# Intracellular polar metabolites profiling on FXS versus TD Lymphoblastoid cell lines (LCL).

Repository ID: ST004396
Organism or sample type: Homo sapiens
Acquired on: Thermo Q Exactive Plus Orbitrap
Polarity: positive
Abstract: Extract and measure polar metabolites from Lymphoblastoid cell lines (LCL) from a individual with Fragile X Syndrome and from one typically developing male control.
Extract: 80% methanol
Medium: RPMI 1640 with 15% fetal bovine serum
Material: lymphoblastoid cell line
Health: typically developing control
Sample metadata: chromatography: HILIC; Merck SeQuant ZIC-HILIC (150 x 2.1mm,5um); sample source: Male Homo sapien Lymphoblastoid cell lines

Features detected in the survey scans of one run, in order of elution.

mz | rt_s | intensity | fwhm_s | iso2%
381.079 | 760 | 2.1e4 | 10 | -
200.238 | 761 | 3.2e4 | 12 | -
103.956 | 761 | 2.7e4 | 18 | -
87.056 | 761 | 2.7e4 | 18 | -
130.164 | 763 | 4.7e4 | 25 | -
202.144 | 763 | 3.1e4 | 42 | -
146.093 | 764 | 3.0e4 | 18 | -
244.191 | 764 | 2.7e4 | 34 | -
187.108 | 764 | 2.3e4 | 31 | -
252.144 | 766 | 3.0e4 | 76 | -
123.117 | 766 | 2.9e4 | 23 | -
183.078 | 766 | 2.8e4 | 6 | -
259.963 | 766 | 2.1e4 | 7 | -
150.113 | 766 | 2.1e4 | 18 | -
116.053 | 767 | 2.6e4 | 9 | -
213.123 | 767 | 2.6e4 | 15 | -
220.925 | 767 | 2.5e4 | 16 | -
102.055 | 767 | 2.4e4 | 13 | -
236.149 | 767 | 2.4e4 | 18 | -
828.589 | 769 | 3.8e4 | 10 | -
125.082 | 769 | 3.4e4 | 19 | -
221.074 | 769 | 3.0e4 | 18 | -
97.065 | 770 | 4.3e4 | 108 | -
226.123 | 770 | 3.2e4 | 73 | -
286.958 | 770 | 3.0e4 | 19 | -
204.008 | 770 | 2.9e4 | 12 | -
228.159 | 770 | 2.8e4 | 34 | -
290.269 | 770 | 2.6e4 | 35 | -
165.071 | 772 | 5.3e4 | 234 | -
229.236 | 772 | 2.6e4 | 13 | -
180.904 | 772 | 2.3e4 | 13 | -
714.726 | 774 | 7.6e4 | 12 | -
828.255 | 774 | 5.3e4 | 28 | -
175.110 | 776 | 9.9e4 | 13 | -
714.809 | 776 | 4.9e4 | 20 | -
175.108 | 776 | 4.6e4 | 9 | -
74.072 | 776 | 3.9e4 | 16 | -
379.916 | 776 | 3.6e4 | 51 | -
122.097 | 776 | 3.4e4 | 19 | -
389.345 | 776 | 2.7e4 | 41 | -
